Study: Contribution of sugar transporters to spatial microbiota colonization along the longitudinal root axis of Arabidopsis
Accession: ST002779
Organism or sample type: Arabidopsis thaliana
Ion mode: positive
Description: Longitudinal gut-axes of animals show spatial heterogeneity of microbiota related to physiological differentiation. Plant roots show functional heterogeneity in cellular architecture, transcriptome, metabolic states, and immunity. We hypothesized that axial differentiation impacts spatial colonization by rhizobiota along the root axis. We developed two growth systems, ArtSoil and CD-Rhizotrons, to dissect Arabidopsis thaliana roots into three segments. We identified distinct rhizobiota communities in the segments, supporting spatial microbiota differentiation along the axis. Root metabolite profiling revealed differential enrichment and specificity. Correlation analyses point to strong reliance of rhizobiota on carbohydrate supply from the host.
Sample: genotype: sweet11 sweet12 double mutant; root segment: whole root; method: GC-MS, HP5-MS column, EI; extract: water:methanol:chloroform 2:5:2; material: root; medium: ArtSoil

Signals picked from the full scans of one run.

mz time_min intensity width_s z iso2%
151.1 23.93 3.6e3 3 - -
156.0 23.93 3.1e3 7 - -
128.0 23.93 1.8e3 3 - -
104.0 23.93 1.5e3 3 - -
484.4 23.93 1.5e3 2 - -
97.0 23.99 3.2e3 34 - -
296.0 24.36 1.4e3 6 - -
295.1 24.37 3.7e3 8 - -
223.0 24.37 1.9e3 10 - -
369.1 24.38 2.1e3 7 - -
221.1 24.39 9.6e3 9 1 -
297.0 24.39 1.2e3 11 - -
429.1 24.41 5.4e3 11 1 -
356.0 24.41 3.3e3 10 - -
431.1 24.41 1.9e3 10 - -
503.1 24.41 1.9e3 7 - -
357.0 24.42 2.3e3 10 1 -
355.1 24.43 8.2e3 11 - -
125.0 24.66 1.4e3 56 - -
279.0 24.67 2.4e3 3 - -
324.9 24.67 2.7e3 4 - -
205.0 24.67 2.8e3 5 - -
339.0 24.67 2.3e3 3 - -
145.0 24.67 1.8e3 4 - -
369.1 24.68 7.7e3 3 1 -
431.1 24.68 7.7e3 3 1 -
504.1 24.68 5.0e3 3 - -
415.0 24.68 4.0e3 3 1 -
401.0 24.68 3.7e3 3 1 -
505.1 24.68 3.6e3 3 1 17
475.0 24.68 1.5e3 3 - -
503.1 24.68 8.8e3 3 - -
267.0 24.68 8.2e3 4 1 -
417.0 24.68 1.7e3 4 1 -
280.0 24.68 1.5e3 3 - -
266.0 24.68 1.4e3 7 - -
403.0 24.68 1.9e3 5 - -
399.0 24.68 1.7e3 3 - -
325.9 24.68 1.3e3 3 - -
371.1 24.69 1.9e3 3 1 29
577.1 24.69 1.4e3 2 - -
332.0 24.71 1.4e3 99 - -
361.1 24.76 1.6e3 3 - -
156.1 24.88 1.6e3 3 - -
219.0 24.94 1.8e3 4 - -
236.0 24.95 1.9e3 3 - -
179.0 24.95 2.5e3 4 - -
156.2 25.00 1.3e3 2 - -
85.1 25.25 1.4e3 2 - -
156.1 25.31 1.5e3 3 - -
130.0 25.45 1.9e3 9 - -
88.9 25.47 1.5e3 24 - -
129.0 25.47 8.3e3 8 - -
262.1 25.48 1.6e3 5 - -
385.3 25.49 3.1e3 6 - -
145.0 25.49 2.7e3 7 - -
313.1 25.49 2.3e3 9 - -
386.2 25.49 1.4e3 6 - -
157.9 25.53 1.3e3 7 - -
295.0 25.59 1.3e3 5 - -
156.0 25.65 1.7e3 41 - -
97.0 25.66 3.0e3 98 - -
257.0 25.70 1.4e3 13 - -
183.1 25.71 1.2e3 9 - -
385.2 25.79 1.2e3 9 - -
313.2 25.80 1.3e3 1 - -
219.0 25.83 1.8e3 6 - -
339.0 25.83 1.4e3 3 - -
72.0 25.83 1.2e3 5 - -
222.1 25.83 7.0e3 4 - -
223.0 25.83 4.3e3 4 - -
324.9 25.83 2.6e3 5 - -
284.0 25.83 1.6e3 5 - -
341.0 25.84 9.9e3 5 1 -
145.0 25.84 2.0e3 10 - -
430.1 25.84 7.4e3 3 - -
415.0 25.84 3.2e3 4 1 -
504.1 25.84 3.1e3 3 - -
369.1 25.84 5.6e3 3 1 23
401.0 25.84 2.8e3 4 1 -
403.0 25.84 1.7e3 4 - -
279.0 25.84 1.6e3 4 - -
295.1 25.85 1.0e4 3 1 26
505.1 25.85 2.2e3 4 1 22
503.1 25.85 6.2e3 3 - -
431.1 25.85 4.9e3 3 1 -
399.0 25.85 1.4e3 4 - -
316.2 25.93 7.3e3 3 - -
175.1 25.94 3.8e3 4 - -
190.0 25.95 1.2e3 5 - -
156.0 25.97 2.2e3 25 - -
239.0 25.98 1.4e3 18 - -
155.9 26.16 1.5e3 2 - -
156.1 26.21 1.4e3 3 - -
87.0 26.33 1.3e3 43 - -
206.1 26.57 1.6e3 3 - -
397.3 26.59 1.6e3 23 - -
183.1 26.68 1.8e3 4 - -
383.2 26.69 1.3e3 3 - -
206.0 26.78 1.4e3 5 - -
